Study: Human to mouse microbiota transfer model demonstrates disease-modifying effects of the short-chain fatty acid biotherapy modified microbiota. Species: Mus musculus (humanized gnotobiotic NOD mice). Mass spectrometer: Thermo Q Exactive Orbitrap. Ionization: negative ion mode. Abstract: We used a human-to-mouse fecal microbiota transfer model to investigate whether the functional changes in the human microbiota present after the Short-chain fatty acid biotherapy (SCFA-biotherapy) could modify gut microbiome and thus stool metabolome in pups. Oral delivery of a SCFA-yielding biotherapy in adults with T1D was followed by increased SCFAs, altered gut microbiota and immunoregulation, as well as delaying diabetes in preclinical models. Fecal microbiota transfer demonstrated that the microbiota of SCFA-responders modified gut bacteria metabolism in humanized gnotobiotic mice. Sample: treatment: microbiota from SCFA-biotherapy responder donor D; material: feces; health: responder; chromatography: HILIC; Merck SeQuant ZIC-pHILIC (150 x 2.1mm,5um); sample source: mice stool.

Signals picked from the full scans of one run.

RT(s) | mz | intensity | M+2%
17 | 106.041 | 8.4e5 | -
99 | 106.041 | 1.2e6 | -
99 | 107.036 | 2.8e5 | -
99 | 109.041 | 2.7e5 | -
125 | 106.041 | 1.7e6 | -
125 | 107.036 | 3.7e5 | -
125 | 109.040 | 3.0e5 | -
150 | 106.041 | 1.0e6 | -
173 | 94.980 | 8.9e5 | -
176 | 713.473 | 2.8e5 | 38
177 | 487.305 | 8.9e5 | 36
180 | 106.041 | 1.1e6 | -
180 | 107.036 | 2.6e5 | -
182 | 450.334 | 2.8e5 | -
183 | 865.500 | 1.5e6 | -
183 | 551.467 | 4.4e5 | -
183 | 603.446 | 3.8e5 | -
184 | 627.441 | 2.6e5 | -
185 | 495.349 | 1.7e6 | -
185 | 486.256 | 4.2e5 | -
185 | 572.438 | 3.9e5 | -
185 | 590.448 | 3.3e5 | -
185 | 632.495 | 3.3e5 | -
186 | 505.336 | 8.1e5 | -
186 | 727.492 | 5.1e5 | -
186 | 538.320 | 5.0e5 | -
186 | 452.350 | 4.1e5 | -
186 | 351.326 | 3.2e5 | -
186 | 89.021 | 2.7e5 | -
187 | 616.461 | 2.2e6 | -
187 | 463.288 | 2.0e6 | -
187 | 574.452 | 1.8e6 | -
187 | 481.332 | 1.7e6 | -
187 | 577.482 | 1.4e6 | -
187 | 505.299 | 1.4e6 | -
187 | 714.509 | 8.8e5 | -
187 | 740.514 | 5.9e5 | -
187 | 764.549 | 3.6e5 | -
188 | 575.466 | 2.1e6 | -
188 | 653.509 | 2.1e6 | -
188 | 738.508 | 1.7e6 | -
188 | 552.463 | 1.2e6 | -
188 | 737.522 | 7.0e5 | -
188 | 295.729 | 5.4e5 | -
188 | 285.215 | 3.8e5 | -
189 | 573.452 | 2.2e6 | -
189 | 566.478 | 1.3e6 | -
189 | 602.445 | 9.3e5 | -
189 | 559.400 | 6.7e5 | -
189 | 453.860 | 5.6e5 | -
189 | 587.431 | 4.7e5 | -
190 | 430.376 | 6.9e5 | -
190 | 313.218 | 6.9e5 | -
190 | 473.282 | 6.7e5 | -
191 | 567.461 | 2.7e6 | -
191 | 591.462 | 2.4e6 | -
191 | 557.456 | 1.5e6 | -
191 | 625.478 | 1.1e6 | -
191 | 94.980 | 1.1e6 | -
191 | 459.345 | 1.6e6 | -
192 | 375.255 | 1.2e6 | -
192 | 392.316 | 9.6e5 | -
193 | 415.358 | 2.4e6 | -
193 | 523.307 | 1.9e6 | -
193 | 511.306 | 1.8e6 | -
193 | 326.187 | 1.7e6 | -
194 | 439.284 | 2.0e6 | -
194 | 496.314 | 1.9e6 | -
194 | 461.362 | 1.3e6 | -
195 | 609.473 | 2.3e6 | -
196 | 265.148 | 2.2e6 | -
225 | 515.302 | 2.4e6 | -
227 | 393.194 | 2.7e6 | -
228 | 269.212 | 2.7e6 | -
229 | 307.191 | 2.6e6 | -
229 | 297.152 | 2.4e6 | -
229 | 555.319 | 2.7e6 | -
229 | 469.256 | 2.6e6 | -
229 | 225.185 | 2.6e6 | -
229 | 369.264 | 2.4e6 | -
229 | 401.269 | 2.4e6 | -
230 | 158.127 | 1.7e6 | -
234 | 302.599 | 2.5e6 | -
236 | 267.134 | 2.7e6 | -
236 | 235.170 | 2.6e6 | -
237 | 247.134 | 2.8e6 | -
238 | 429.296 | 1.8e6 | -
240 | 455.317 | 2.5e6 | -
243 | 269.212 | 2.2e6 | -
244 | 219.175 | 2.7e6 | -
244 | 391.179 | 2.1e6 | -
244 | 369.264 | 1.9e6 | -
244 | 245.139 | 1.5e6 | -
245 | 337.311 | 2.9e6 | -
245 | 255.161 | 2.5e6 | -
245 | 609.508 | 2.2e6 | -
245 | 186.081 | 2.2e6 | -
245 | 227.213 | 2.1e6 | -
245 | 225.186 | 1.7e6 | -
246 | 281.197 | 2.9e6 | -
246 | 302.599 | 2.2e6 | -
249 | 287.612 | 2.0e6 | -
249 | 398.162 | 1.8e6 | -
249 | 225.161 | 1.8e6 | -
250 | 354.273 | 2.1e6 | -
250 | 94.980 | 2.0e6 | -
250 | 471.313 | 1.9e6 | -
251 | 377.233 | 2.2e6 | -
251 | 330.235 | 2.0e6 | -
252 | 445.332 | 2.5e6 | -
252 | 325.202 | 2.5e6 | -
252 | 483.277 | 2.1e6 | -
252 | 487.307 | 2.0e6 | -
253 | 380.175 | 1.9e6 | -
253 | 455.352 | 1.7e6 | -
254 | 609.509 | 2.6e6 | -
254 | 315.626 | 1.8e6 | -
255 | 369.227 | 2.5e6 | -
255 | 285.207 | 1.8e6 | -
256 | 404.272 | 2.8e6 | -
256 | 242.176 | 2.2e6 | -
256 | 581.326 | 1.7e6 | -
257 | 473.329 | 2.0e6 | -
257 | 337.311 | 2.6e6 | -
257 | 634.511 | 2.5e6 | -
257 | 461.363 | 2.1e6 | -
258 | 582.341 | 2.8e6 | -
258 | 239.165 | 2.1e6 | -
259 | 359.280 | 1.8e6 | -
259 | 277.174 | 1.2e6 | -
260 | 422.266 | 2.6e6 | -
260 | 247.134 | 2.0e6 | -
260 | 247.162 | 1.7e6 | -
261 | 407.208 | 1.7e6 | -
261 | 329.105 | 1.3e6 | -
262 | 455.317 | 2.3e6 | -
262 | 255.160 | 2.3e6 | -
263 | 277.201 | 2.0e6 | -
264 | 196.596 | 1.7e6 | -
264 | 179.593 | 1.7e6 | -
264 | 155.609 | 1.7e6 | -
265 | 589.301 | 2.6e6 | -
265 | 447.311 | 2.4e6 | -
265 | 379.176 | 2.3e6 | -
265 | 537.488 | 1.9e6 | -
265 | 275.148 | 1.8e6 | -
265 | 298.133 | 1.6e6 | -
266 | 285.207 | 2.5e6 | -
266 | 315.626 | 2.1e6 | -
266 | 463.341 | 1.8e6 | -
266 | 324.130 | 1.8e6 | -
266 | 327.249 | 9.4e5 | -
266 | 281.300 | 2.7e6 | -
267 | 500.309 | 2.8e6 | -
267 | 795.450 | 2.2e6 | -
267 | 454.284 | 1.9e6 | -
267 | 343.229 | 1.8e6 | -
267 | 316.135 | 1.7e6 | -
268 | 267.160 | 2.3e6 | -
269 | 317.134 | 2.4e6 | -
269 | 277.233 | 1.4e6 | -
270 | 529.283 | 1.9e6 | -
270 | 281.290 | 1.6e6 | -
271 | 381.155 | 2.3e6 | -
271 | 475.371 | 1.9e6 | -
271 | 555.320 | 1.8e6 | -
271 | 535.472 | 1.7e6 | -
272 | 285.270 | 1.9e6 | -
273 | 203.084 | 2.1e6 | -
273 | 390.202 | 1.7e6 | -
273 | 365.233 | 1.6e6 | -
274 | 484.317 | 2.3e6 | -
274 | 297.169 | 2.3e6 | -
275 | 517.352 | 2.3e6 | -
275 | 457.336 | 2.0e6 | -
275 | 219.175 | 1.6e6 | -
276 | 619.298 | 2.7e6 | -
276 | 328.220 | 2.1e6 | -
276 | 500.268 | 2.0e6 | -
276 | 301.144 | 1.8e6 | -
276 | 283.190 | 1.4e6 | -
276 | 257.166 | 1.3e6 | -
276 | 182.046 | 2.5e6 | -
276 | 129.056 | 2.1e6 | -
277 | 279.275 | 2.7e6 | -
277 | 115.076 | 2.6e6 | -
278 | 463.306 | 2.7e6 | -
278 | 391.214 | 1.7e6 | -
278 | 293.176 | 1.5e6 | -
279 | 261.134 | 2.2e6 | -
280 | 194.580 | 2.5e6 | -
280 | 398.163 | 2.5e6 | -
280 | 255.160 | 2.3e6 | -
280 | 183.102 | 2.3e6 | -
280 | 400.180 | 2.3e6 | -
280 | 450.297 | 2.1e6 | -
280 | 169.087 | 1.9e6 | -
280 | 209.118 | 1.7e6 | -
281 | 233.102 | 2.9e6 | -
281 | 520.331 | 2.8e6 | -
